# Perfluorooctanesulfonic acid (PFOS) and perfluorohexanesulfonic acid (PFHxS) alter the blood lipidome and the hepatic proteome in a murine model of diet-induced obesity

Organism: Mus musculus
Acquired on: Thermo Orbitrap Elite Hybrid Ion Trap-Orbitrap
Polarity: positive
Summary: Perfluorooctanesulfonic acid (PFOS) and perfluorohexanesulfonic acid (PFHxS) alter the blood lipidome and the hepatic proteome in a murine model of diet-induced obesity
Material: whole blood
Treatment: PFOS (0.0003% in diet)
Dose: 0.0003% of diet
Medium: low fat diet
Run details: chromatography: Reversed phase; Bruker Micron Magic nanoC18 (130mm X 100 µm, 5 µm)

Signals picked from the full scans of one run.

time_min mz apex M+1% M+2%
1.63 1376.336 5.2e5 - -
1.63 685.910 4.5e5 - -
1.63 797.182 4.3e5 - -
1.67 1226.299 5.8e6 94 -
1.67 1151.280 4.9e6 108 98
1.67 741.387 2.4e6 - -
1.67 593.157 1.7e6 42 29
1.67 611.325 1.4e6 - -
1.67 567.298 1.2e6 61 -
1.67 651.145 1.2e6 55 36
1.67 1006.218 1.2e6 95 -
1.67 1063.228 9.9e5 74 -
1.67 563.074 9.3e5 - -
1.67 1374.337 7.5e5 - -
1.67 787.603 7.5e5 - -
1.67 579.122 6.9e5 - -
1.67 1134.268 5.4e5 72 -
1.67 699.879 5.2e5 - -
1.67 916.173 4.9e5 - -
1.67 949.218 4.7e5 - -
1.72 633.150 2.5e7 47 27
1.72 609.309 6.7e6 - -
1.72 1059.251 8.9e5 - -
1.72 721.390 5.6e5 - -
1.72 1231.296 5.5e5 - -
1.72 869.221 5.1e5 - -
1.72 653.124 5.1e5 - -
1.72 615.139 4.6e5 - -
1.77 485.113 2.1e8 42 24
1.77 445.120 2.0e7 22 16
1.77 463.131 7.8e6 25 17
1.77 610.184 2.9e6 - -
1.77 985.233 2.8e6 91 73
1.77 489.105 2.6e6 - -
1.77 480.158 1.9e6 - -
1.77 566.286 1.8e6 - -
1.77 608.847 1.5e6 - -
1.77 521.118 8.5e5 - -
1.77 612.181 8.4e5 - -
1.77 718.913 6.2e5 105 -
